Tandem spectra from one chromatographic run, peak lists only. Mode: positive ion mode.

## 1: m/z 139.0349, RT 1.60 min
139.039/100
95.049/10
121.031/3
95.097/1
96.054/1
96.079/1
105.044/1
95.082/1
120.962/1
93.065/1

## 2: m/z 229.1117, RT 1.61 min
183.113/100
118.088/53
116.068/21
186.959/11
212.107/10
194.986/9
128.946/9
86.091/8
149.056/7
155.116/7
184.096/4
183.954/3

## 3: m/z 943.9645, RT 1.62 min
481.048/100
734.853/98
678.444/82
324.093/67
228.123/62
503.942/56
733.747/52
753.954/52
332.881/42
629.128/40
570.984/36
835.985/34
226.155/19

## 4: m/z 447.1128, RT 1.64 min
235.057/100
445.348/15
269.093/14
283.854/11
382.031/11
265.060/9
396.342/5
248.022/3

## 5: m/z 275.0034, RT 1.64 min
139.038/100
233.986/78
251.998/70
235.058/69
253.992/63
252.994/53
220.047/49
187.119/41
191.996/37
257.294/32
228.971/31
139.016/31
170.054/30
252.024/27

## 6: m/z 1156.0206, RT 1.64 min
943.989/100
235.058/94
944.989/22
222.050/15
236.068/13
664.821/12
921.854/11
232.173/10
276.085/10
945.035/10
946.003/10
799.698/9
862.632/9
946.318/9

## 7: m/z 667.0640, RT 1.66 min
622.028/100
623.015/13
623.053/13
245.928/12
478.002/10
424.923/10
212.034/9
329.092/9
351.951/8
331.951/8
309.950/7
572.058/7
176.980/7
391.962/7

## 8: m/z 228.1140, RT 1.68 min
211.110/100
80.948/92
86.094/88
121.027/85
114.085/70
169.944/70
127.073/64
226.110/62
163.915/55
124.955/44
168.108/41
185.981/37
116.069/31

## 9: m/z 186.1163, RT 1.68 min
143.117/100
141.957/62
176.044/59
170.097/53
142.088/42
158.113/36

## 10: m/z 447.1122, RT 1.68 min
235.058/100
266.994/12
236.062/11
237.147/8
187.123/7
311.938/7
393.056/7
235.093/6
189.125/6
205.959/6
276.095/6
413.097/6
238.109/5
312.967/4

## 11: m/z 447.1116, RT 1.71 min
235.058/100
236.064/16
276.088/13
228.104/8
308.852/7
409.223/5
339.230/4
258.999/4
407.052/4
350.040/4
294.022/3
250.114/3
244.802/2

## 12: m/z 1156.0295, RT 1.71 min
235.058/100
943.985/86
236.065/26
944.993/23
789.469/14
173.115/13
237.063/10
954.147/10
675.436/10
1100.320/10
1122.549/9
270.912/9
659.854/9
944.948/9

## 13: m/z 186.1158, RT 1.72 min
143.116/100
186.119/94
172.028/51
121.030/34
143.960/31
165.057/25
112.102/23
184.141/21
167.036/13
84.960/4

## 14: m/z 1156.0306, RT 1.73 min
943.995/100
235.057/66
236.059/28
945.014/19
235.032/17
720.624/12
450.218/11
231.171/10
276.084/10
537.092/8
580.134/8
685.648/8
1024.721/7
1093.922/7

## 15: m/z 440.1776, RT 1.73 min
228.117/100
229.119/38
228.161/11
175.118/11
418.210/10
227.088/10
173.041/9
249.086/8
351.169/7
228.913/2

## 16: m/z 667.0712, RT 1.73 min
622.034/100
415.976/23
623.025/22
475.986/19
287.958/15
558.013/15
541.017/10
252.998/10
621.954/9
388.191/9
395.963/8
253.086/8
540.250/7
632.096/6

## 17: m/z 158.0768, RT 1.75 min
84.045/100
97.973/69
121.033/35
116.974/24
106.992/19

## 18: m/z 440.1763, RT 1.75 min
228.120/100
226.106/38
229.134/20
116.068/18
167.192/18
164.941/17
382.959/17
225.116/16
316.655/16
235.048/14
171.111/13
227.088/9
247.103/7
213.134/7

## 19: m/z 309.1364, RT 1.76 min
217.098/100
132.080/21
191.124/18
157.072/18
190.072/18
238.082/15
266.164/13
160.090/11
286.036/11
214.064/9
173.104/7
307.050/5

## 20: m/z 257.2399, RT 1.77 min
239.147/100
133.086/39
223.050/32
199.110/29
240.150/22
114.102/20
213.171/20
156.128/19
237.213/8

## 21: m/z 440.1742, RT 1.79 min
228.121/100
226.105/76
229.120/43
239.154/31
203.054/25
353.115/25
227.076/22
363.930/20
351.137/20
312.147/17
344.933/17
275.124/5
440.181/5

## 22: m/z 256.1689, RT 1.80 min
239.150/100
89.060/22
165.161/20
195.114/18
244.130/18
139.037/18
175.081/18
112.110/14
193.192/14
219.216/14
177.111/11
240.163/10
157.946/6
241.165/5

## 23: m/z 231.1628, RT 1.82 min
151.038/100
185.173/93
111.111/75
190.946/62

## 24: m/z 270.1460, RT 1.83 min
253.128/100
103.041/35
227.171/34
235.121/31
213.181/28
217.088/19
254.130/19
236.125/18
233.228/17
251.200/14
101.095/13
163.097/13
228.996/9
251.168/9

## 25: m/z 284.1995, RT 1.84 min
239.150/100
240.152/34
177.111/12
134.082/8
159.016/8
129.102/7
151.037/7
239.241/7
89.058/7
139.120/7
265.255/7
270.107/6
173.129/5
228.110/5

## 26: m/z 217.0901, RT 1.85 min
144.081/100
143.121/37
171.099/26
145.085/19
172.133/14

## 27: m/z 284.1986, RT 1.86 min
239.149/100
240.152/19
89.059/4
265.070/3
269.215/3
250.007/3
137.071/3
239.192/3
99.043/3
86.094/3
253.129/3
166.166/2
223.090/2
202.016/2

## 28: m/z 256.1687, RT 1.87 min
239.149/100
177.112/15
91.058/10
103.076/10
83.086/10
247.064/9
214.999/8
149.061/7
195.220/7
239.106/6
236.938/5
240.001/3
240.080/2

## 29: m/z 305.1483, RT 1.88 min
259.036/100
287.197/97
286.909/84
105.066/80
186.125/38
107.067/32
303.228/26

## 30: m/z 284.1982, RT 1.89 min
239.150/100
130.085/40
149.014/40
86.094/35
177.107/31
175.112/29
172.029/28
267.107/27
107.085/23
207.147/15
241.156/14
194.233/9

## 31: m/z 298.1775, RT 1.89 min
283.173/100
253.131/57
251.145/24
257.241/20
261.076/19
89.069/19
178.111/19
156.077/18
254.130/17
295.191/17
296.138/16
296.281/16
109.105/15
278.047/15

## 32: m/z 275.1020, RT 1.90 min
257.144/100
112.083/89
111.079/71
273.142/71
211.109/51
273.164/47
257.208/44
161.091/40
115.077/36
217.096/34

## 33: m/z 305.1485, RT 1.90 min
288.196/100
149.134/90
179.066/90
116.088/88
155.063/88
261.205/82
202.107/60
289.161/53
129.099/41

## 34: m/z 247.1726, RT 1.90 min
188.105/100
93.071/21
175.121/20
198.128/19
228.975/18
228.129/17
145.085/15
186.114/14
247.174/10
204.901/6

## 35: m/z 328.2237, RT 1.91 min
283.175/100
134.089/18
144.025/13
89.068/12
207.102/12
133.084/9
197.150/9
89.062/9
282.039/9
177.117/8
285.304/8
286.277/7
197.124/7
284.185/7

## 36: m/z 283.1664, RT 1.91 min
239.144/100
99.120/32
221.116/32
266.161/32
130.104/27
247.104/21
281.092/19

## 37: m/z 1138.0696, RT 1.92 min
217.097/100
922.015/46
144.082/17
218.099/13
228.121/7
923.030/7
219.100/5
922.112/5
145.098/4
545.960/4
736.133/4
789.984/4
1103.387/3
1010.323/3

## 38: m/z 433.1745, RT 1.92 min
217.095/100
228.120/90
144.082/77
218.099/40
431.257/28
123.044/23
216.148/20
130.069/18
147.136/17
229.119/17
275.186/17
377.201/17
145.084/16
150.120/16

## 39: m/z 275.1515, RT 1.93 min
257.149/100
130.050/25
111.080/24
129.064/17
258.154/17
147.078/16
240.123/9
259.154/6
101.070/6
131.057/5
189.085/5
101.024/4
120.079/4
240.151/4

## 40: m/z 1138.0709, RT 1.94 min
217.097/100
922.004/32
218.100/13
922.992/6
466.463/4
144.084/3
655.231/3
219.107/3
1039.292/3
922.342/3
250.914/3
834.138/3
689.772/3
453.944/2

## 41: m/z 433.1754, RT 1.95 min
217.099/100
228.122/44
144.078/41
218.099/13
198.125/12
180.076/9
242.136/9
201.121/8
217.150/8
169.035/8
428.476/7
297.115/7
177.093/6
388.103/5

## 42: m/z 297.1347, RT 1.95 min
228.018/100
278.150/89
279.239/85
252.115/73
191.092/68
201.061/65
207.116/57
87.042/52
120.077/51
239.238/48
295.167/48
227.087/47
279.190/46
270.193/43

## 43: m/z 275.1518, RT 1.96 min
257.150/100
111.080/39
129.065/17
258.150/17
240.124/16
147.076/13
130.049/11
273.213/5
241.122/5
239.138/3
147.099/3
193.974/3
243.186/3
128.108/3

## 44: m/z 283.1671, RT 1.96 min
133.085/100
195.106/35
249.103/29
176.145/26
239.139/21
214.019/20
89.057/15
177.843/8

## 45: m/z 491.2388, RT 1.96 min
257.149/100
275.161/96
129.064/30
218.090/17
450.019/17
239.132/14
207.003/13
351.142/12
106.044/12
240.120/12
451.151/12
487.249/11
257.208/11
372.169/11

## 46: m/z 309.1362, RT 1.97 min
217.099/100
173.107/15
218.101/11
144.079/6
174.112/5
224.040/5
156.082/5
264.142/4
282.188/4
270.020/4
219.105/4
97.969/4
280.138/4
190.954/2

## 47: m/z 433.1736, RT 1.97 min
217.099/100
144.083/24
228.121/20
218.100/10
205.116/8
136.080/7
315.066/6
171.085/6
388.151/6
128.073/6
209.093/6
256.119/5
311.162/5
144.049/4

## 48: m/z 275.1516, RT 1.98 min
257.151/100
111.079/42
258.153/27
240.122/21
129.068/19
130.048/14
147.074/12
147.087/11
239.134/9
101.074/9
185.163/8
257.101/7
131.051/7
110.072/7

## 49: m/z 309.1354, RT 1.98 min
217.097/100
173.107/45
218.102/25
144.076/8
307.163/8
248.147/7
102.058/6
156.085/6
164.099/6
204.127/6
196.970/5
273.156/5
172.099/5
289.089/5

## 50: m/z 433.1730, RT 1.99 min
217.098/100
228.120/16
144.082/15
218.100/14
219.099/10
229.125/7
217.136/5
325.983/5
227.102/5
329.247/4
260.141/4
326.079/3
251.055/3
116.068/3

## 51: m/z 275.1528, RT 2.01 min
257.152/100
111.080/18
144.080/13
258.160/12
129.068/12
275.156/10
147.081/8
170.059/8
130.050/5
131.054/5
101.105/4
148.079/4
240.130/3
182.076/3

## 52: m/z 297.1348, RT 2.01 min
295.164/100
280.107/78
169.060/73
166.091/55
295.128/55
136.059/45
175.093/44
279.120/44
235.057/37
256.907/36
123.054/35
252.023/34
120.084/29
156.164/29

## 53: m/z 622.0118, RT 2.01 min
269.936/100
351.958/69
478.004/57
476.004/55
296.949/51
292.921/50
435.107/49
433.909/46
206.980/39
267.935/39
518.264/37
217.093/36
566.066/36
539.996/33

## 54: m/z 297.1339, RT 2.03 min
177.109/100
235.060/88
87.042/53
121.031/53
169.068/52
181.902/49
257.257/44
275.259/37
204.110/37
239.235/35
231.021/33
252.124/31
251.022/16
176.993/12

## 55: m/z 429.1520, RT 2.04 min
217.097/100
144.079/73
218.096/17
114.102/13
146.086/13
98.996/11
173.103/10
383.168/10
145.075/10
171.108/10
263.134/9
237.070/9
214.090/8
118.085/7

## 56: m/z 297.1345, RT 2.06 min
161.064/100
291.799/98
156.073/86
230.138/80
283.162/73
295.267/70
272.876/60
130.013/55
89.060/48

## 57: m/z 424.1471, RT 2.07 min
212.089/100
235.058/74
213.090/11
290.146/9
376.653/9
326.198/9
259.140/8
234.078/7
276.061/7
236.018/7
327.202/7
304.981/7
236.063/6
121.030/6

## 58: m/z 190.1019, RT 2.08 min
144.101/100
190.106/45
172.096/14
133.000/10
160.057/9
176.020/9
167.025/8
145.104/7
165.056/7
118.087/6
173.102/6
119.074/5
171.858/5
121.037/4

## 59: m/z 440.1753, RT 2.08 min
228.120/100
229.121/18
226.105/14
433.737/3
185.089/3
438.256/3
214.072/3
229.148/3
243.129/3
292.029/3
235.050/2
236.063/2
243.987/2
367.134/2

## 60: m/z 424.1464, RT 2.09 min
212.088/100
235.059/94
213.094/18
236.059/11
405.164/10
244.134/10
215.087/9
213.056/9
391.709/9
235.024/9
217.071/8
84.080/8
384.192/8
227.096/8

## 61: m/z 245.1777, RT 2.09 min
193.056/100
199.180/92
121.027/83
86.101/75
187.094/64
228.143/61
86.089/59
200.127/47
188.107/12

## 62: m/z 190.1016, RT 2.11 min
144.102/100
172.099/17
165.052/11
172.040/4
121.031/4
144.130/4
145.102/3
173.038/3
173.001/3
154.090/2
118.084/2
118.074/2
187.117/2
117.073/2

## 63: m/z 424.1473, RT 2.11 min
235.058/100
212.088/83
213.091/22
236.063/22
166.090/8
86.097/7
243.111/7
206.094/6
288.099/5
121.028/5
256.181/5
277.113/5
158.099/5
239.040/4

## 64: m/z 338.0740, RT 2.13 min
232.049/100
269.032/97
121.028/72
233.058/44
131.004/36
247.165/31
287.040/31
175.117/28
270.045/27
195.062/23
170.082/21
232.230/21
288.059/21
121.086/21

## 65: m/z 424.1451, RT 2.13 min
212.089/100
235.056/82
422.261/13
144.080/13
301.058/12
332.163/9
405.106/9
284.143/9
213.093/6
212.755/3
235.161/2
213.944/2
259.128/1

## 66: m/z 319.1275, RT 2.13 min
171.102/100
229.102/66
148.077/41
301.207/36
211.108/35
243.132/31
195.056/29
263.175/28
261.136/27
301.122/23
173.132/22
205.100/22
235.066/10
158.094/9

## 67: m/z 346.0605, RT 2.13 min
121.029/100
266.988/62
285.004/50
179.112/43
242.094/34
134.967/34
132.099/27
195.061/25
190.107/24
258.130/24
122.036/23
175.096/22
263.150/21
265.006/20

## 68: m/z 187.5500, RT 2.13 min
121.029/100
130.999/73
164.982/52
145.109/38
126.044/37
147.982/31
163.118/31
181.949/31
172.033/29
149.016/29
159.100/28
169.117/25
151.126/24
116.963/18

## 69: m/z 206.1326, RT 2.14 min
206.136/100
188.128/84
170.120/18
102.054/15
175.121/12
178.991/12
171.103/9

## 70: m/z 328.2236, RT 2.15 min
283.176/100
284.177/16
133.086/13
89.062/8
177.108/7
157.135/5
309.225/4
134.090/4
106.048/4
116.071/3
171.074/3
311.191/3
315.157/3
326.014/3

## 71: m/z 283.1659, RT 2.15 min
133.083/100
177.111/62
89.060/42
239.148/20
195.128/15
215.223/14
84.083/14
178.110/12
236.178/11
133.061/10
134.091/10
259.011/8
221.136/8
246.139/7

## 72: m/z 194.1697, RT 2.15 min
186.038/100
139.122/85
154.131/54

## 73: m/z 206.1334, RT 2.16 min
188.128/100
170.118/55
102.055/51
165.940/27
183.135/26

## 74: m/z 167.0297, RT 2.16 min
149.118/100
149.021/60
105.034/36
84.960/36
131.108/32
79.052/31
117.090/31
126.955/28
131.002/27
150.119/26
145.007/24
132.108/23

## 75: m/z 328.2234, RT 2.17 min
283.176/100
284.180/19
133.085/10
311.145/4
177.111/4
310.178/4
120.082/3
282.187/2
283.097/2
135.094/2
103.037/2
311.184/2
89.057/2
198.097/2

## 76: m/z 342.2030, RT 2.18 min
297.156/100
251.150/17
268.140/12
298.157/11
239.151/11
103.044/10
169.135/10
125.028/10
201.123/10
102.051/9
333.678/9
294.214/8
157.050/8
98.060/7

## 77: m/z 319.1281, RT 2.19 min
261.132/100
171.095/34
201.126/33
201.997/27
296.168/22
278.037/22
130.095/21
303.138/21
177.089/20
89.068/19
201.105/19
149.059/18
187.133/17
260.134/16

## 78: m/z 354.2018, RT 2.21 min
310.183/100
204.123/75
116.073/50
239.147/41
172.119/33
243.206/33
143.118/29
195.105/23
322.142/22
336.203/20
206.144/20
309.155/19
311.188/19
235.104/18

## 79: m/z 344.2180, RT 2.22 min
327.200/100
328.207/27
133.084/21
177.113/9
214.120/5
219.147/4
230.125/3
342.237/3
89.052/3
327.251/3
221.123/3
342.175/3
217.096/3
301.178/3

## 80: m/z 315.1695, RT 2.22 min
263.144/100
297.246/99
121.048/98
170.080/80
158.089/63
186.125/63
197.171/60
278.886/59
165.919/46
213.100/46
280.105/25
282.005/14
283.920/11
305.299/11

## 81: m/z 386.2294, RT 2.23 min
341.179/100
341.219/29
384.239/28
215.105/19
312.154/18
285.046/18
286.111/17
295.169/15
368.226/15
326.196/14
339.271/14
191.083/13
229.124/13
199.116/12

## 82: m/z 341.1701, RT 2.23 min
339.157/100
103.040/70
121.040/68
177.117/66
251.165/64
86.060/62
133.088/62
103.074/61
282.128/61
283.127/59
225.079/54
323.177/54
324.183/54
235.121/51

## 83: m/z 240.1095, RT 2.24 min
165.054/100
187.117/40
158.093/9
116.073/8
166.064/8
170.094/6
137.065/6
114.060/6
195.096/5
158.984/4
95.075/3
165.097/3
129.064/3
109.066/3

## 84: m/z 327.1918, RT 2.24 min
221.145/100
89.058/80
283.177/74
177.111/71
197.089/64
178.121/53
239.150/49
195.172/44
133.083/42
291.137/40
235.154/39
94.076/37
233.083/31
325.241/31

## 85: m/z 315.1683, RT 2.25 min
102.092/100
111.075/57
255.122/56
255.138/47
158.091/47
305.686/44
297.166/43
163.120/42
142.067/39
116.062/30
299.179/22
221.791/11

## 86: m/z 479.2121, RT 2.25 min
315.179/100
187.122/21
316.179/14
317.196/13
316.200/10
140.070/10
166.062/8
342.139/7
223.042/7
158.088/6
333.195/6
242.113/6
193.057/5
334.147/5

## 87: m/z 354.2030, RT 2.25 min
354.208/100
204.125/98
326.212/32
160.098/26
347.144/24
249.152/23
116.070/23
117.072/21
228.125/21
310.202/19
326.250/19
248.153/17
243.067/17
274.155/17

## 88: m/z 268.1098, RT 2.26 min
165.055/100
104.073/45
251.137/20
113.077/19
147.066/17
141.073/16
245.963/13
211.132/12
165.035/10

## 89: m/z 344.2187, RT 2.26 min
327.201/100
328.203/17
133.089/11
221.139/5
177.113/5
89.061/4
342.182/3
239.150/2
178.114/2
120.063/2
310.205/2
90.065/2
173.043/2
309.091/2

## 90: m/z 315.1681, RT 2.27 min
187.117/100
158.093/91
200.111/58
255.127/46
107.084/41
123.118/41
98.101/40
252.121/36
295.109/33
236.129/32
170.090/26
114.137/20
149.055/9

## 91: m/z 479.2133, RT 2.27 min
315.179/100
187.118/18
316.180/16
158.095/7
170.093/4
317.179/4
200.112/4
422.228/3
124.083/3
298.145/3
299.175/3
271.187/3
300.186/3
332.164/3

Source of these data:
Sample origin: Homo sapiens
Instrument: maXis
Preparation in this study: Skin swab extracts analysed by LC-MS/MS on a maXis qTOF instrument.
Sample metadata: material: skin swab extract
Data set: skin swabs
